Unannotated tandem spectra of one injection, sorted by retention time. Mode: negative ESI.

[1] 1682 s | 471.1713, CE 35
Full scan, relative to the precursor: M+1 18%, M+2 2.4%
mz,intensity
353.217,100

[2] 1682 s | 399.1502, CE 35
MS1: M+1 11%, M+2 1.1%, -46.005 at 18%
mz,intensity
353.177,100

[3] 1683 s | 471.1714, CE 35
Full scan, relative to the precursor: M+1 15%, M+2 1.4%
mz,intensity
353.157,100
427.294,3

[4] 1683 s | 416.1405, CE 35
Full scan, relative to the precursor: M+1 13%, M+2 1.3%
mz,intensity
293.991,54
306.090,68
398.233,100

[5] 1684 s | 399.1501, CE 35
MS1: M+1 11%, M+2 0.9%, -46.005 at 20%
mz,intensity
353.200,100

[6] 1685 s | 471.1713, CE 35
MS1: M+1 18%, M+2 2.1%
mz,intensity
353.178,100
426.173,2
427.245,4

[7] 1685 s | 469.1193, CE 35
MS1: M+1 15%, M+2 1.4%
mz,intensity
425.179,100

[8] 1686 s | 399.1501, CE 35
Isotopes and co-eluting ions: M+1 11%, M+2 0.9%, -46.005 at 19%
mz,intensity
353.204,100

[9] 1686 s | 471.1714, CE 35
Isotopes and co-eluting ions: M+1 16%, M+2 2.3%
mz,intensity
353.201,100
426.240,2
427.208,4

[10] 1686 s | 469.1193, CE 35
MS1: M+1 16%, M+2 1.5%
mz,intensity
423.264,2
425.169,100

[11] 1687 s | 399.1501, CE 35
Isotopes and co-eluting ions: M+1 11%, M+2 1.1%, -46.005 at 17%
mz,intensity
353.202,100

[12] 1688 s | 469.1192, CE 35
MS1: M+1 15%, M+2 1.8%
mz,intensity
425.170,100

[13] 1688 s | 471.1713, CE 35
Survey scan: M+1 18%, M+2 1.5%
mz,intensity
353.194,100
426.210,6
427.201,5

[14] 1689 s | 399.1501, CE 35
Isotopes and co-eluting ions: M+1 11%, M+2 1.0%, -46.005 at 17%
mz,intensity
353.216,100

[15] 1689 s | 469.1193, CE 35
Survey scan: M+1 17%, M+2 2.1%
mz,intensity
425.197,100

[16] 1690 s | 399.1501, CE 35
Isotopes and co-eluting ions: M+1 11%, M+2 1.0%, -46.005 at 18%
mz,intensity
353.174,100

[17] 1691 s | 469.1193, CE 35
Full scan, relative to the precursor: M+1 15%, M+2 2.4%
mz,intensity
425.242,100

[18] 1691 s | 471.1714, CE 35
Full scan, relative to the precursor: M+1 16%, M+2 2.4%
mz,intensity
353.182,100
426.238,6
427.229,6

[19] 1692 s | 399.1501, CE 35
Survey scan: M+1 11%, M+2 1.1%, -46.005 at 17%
mz,intensity
353.195,100

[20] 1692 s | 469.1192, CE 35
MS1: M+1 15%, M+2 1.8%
mz,intensity
425.185,100

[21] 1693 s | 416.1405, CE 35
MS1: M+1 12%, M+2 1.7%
mz,intensity
178.149,8
185.093,6
255.034,6
277.010,5
284.046,35
312.715,24
366.034,41
371.001,8
373.124,30
384.026,15
398.043,100

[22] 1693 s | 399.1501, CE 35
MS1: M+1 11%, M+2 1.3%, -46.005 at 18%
mz,intensity
353.161,100

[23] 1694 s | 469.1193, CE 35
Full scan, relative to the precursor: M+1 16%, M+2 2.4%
mz,intensity
425.170,100

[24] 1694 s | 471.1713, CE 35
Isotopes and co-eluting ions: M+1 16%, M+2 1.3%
mz,intensity
353.227,100
425.257,2
426.243,4
427.320,7
453.295,2

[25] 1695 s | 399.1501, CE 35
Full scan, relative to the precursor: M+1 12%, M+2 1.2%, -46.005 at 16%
mz,intensity
353.175,100

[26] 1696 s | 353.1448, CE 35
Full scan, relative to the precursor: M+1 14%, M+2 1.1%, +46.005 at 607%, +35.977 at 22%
mz,intensity
160.990,10
221.058,100
233.133,2

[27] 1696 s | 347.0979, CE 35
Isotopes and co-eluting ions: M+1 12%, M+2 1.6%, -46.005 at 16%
mz,intensity
301.116,100

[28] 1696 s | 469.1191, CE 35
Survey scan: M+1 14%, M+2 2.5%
mz,intensity
425.174,100
433.183,4

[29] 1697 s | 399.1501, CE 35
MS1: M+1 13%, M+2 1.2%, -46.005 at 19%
mz,intensity
353.230,100

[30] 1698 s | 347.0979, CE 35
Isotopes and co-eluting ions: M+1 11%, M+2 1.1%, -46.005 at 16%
mz,intensity
301.115,100

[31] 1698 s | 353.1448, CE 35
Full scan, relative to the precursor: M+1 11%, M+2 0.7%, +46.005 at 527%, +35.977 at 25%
mz,intensity
160.950,10
221.031,100

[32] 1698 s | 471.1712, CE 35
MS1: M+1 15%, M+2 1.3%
mz,intensity
161.009,2
175.015,4
295.132,7
353.266,100
411.220,7
425.158,6
426.214,2
427.366,11
433.283,5
453.221,12

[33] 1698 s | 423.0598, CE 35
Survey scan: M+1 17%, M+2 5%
mz,intensity
119.085,2
181.043,4
198.953,78
214.998,30
242.953,16
261.104,100
343.166,10
379.298,6

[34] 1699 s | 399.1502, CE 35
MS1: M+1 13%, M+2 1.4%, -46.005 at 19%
mz,intensity
353.217,100

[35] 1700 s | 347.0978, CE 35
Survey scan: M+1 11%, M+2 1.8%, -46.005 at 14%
mz,intensity
301.117,100

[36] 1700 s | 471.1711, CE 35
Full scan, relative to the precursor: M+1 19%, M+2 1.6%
mz,intensity
156.939,3
161.006,6
174.929,9
295.098,14
353.204,100
409.216,7
411.235,22
425.262,5
426.124,3
427.341,22
433.173,17
434.329,3
435.277,3
453.271,31

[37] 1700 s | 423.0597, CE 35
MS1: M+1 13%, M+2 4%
mz,intensity
119.020,2
180.984,4
198.947,97
214.985,31
242.979,16
261.005,100
303.032,3
343.162,7
379.233,8
405.283,2

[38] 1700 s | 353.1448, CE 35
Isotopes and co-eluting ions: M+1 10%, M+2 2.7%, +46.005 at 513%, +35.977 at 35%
mz,intensity
113.006,2
161.073,11
221.026,100
232.993,2

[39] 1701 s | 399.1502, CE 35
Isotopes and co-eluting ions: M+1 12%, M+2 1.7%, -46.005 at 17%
mz,intensity
353.202,100

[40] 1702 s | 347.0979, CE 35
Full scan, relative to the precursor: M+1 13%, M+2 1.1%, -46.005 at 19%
mz,intensity
301.102,100

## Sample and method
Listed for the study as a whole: Petroselinum crispum, blank sample
Instrument: LTQ-FT (Thermo Fisher Scientific)
Sample: cultivar: Paramount; treatment: cultivation shelf grown; tissue: root
Title: LC-MS analysis of parsley
Repository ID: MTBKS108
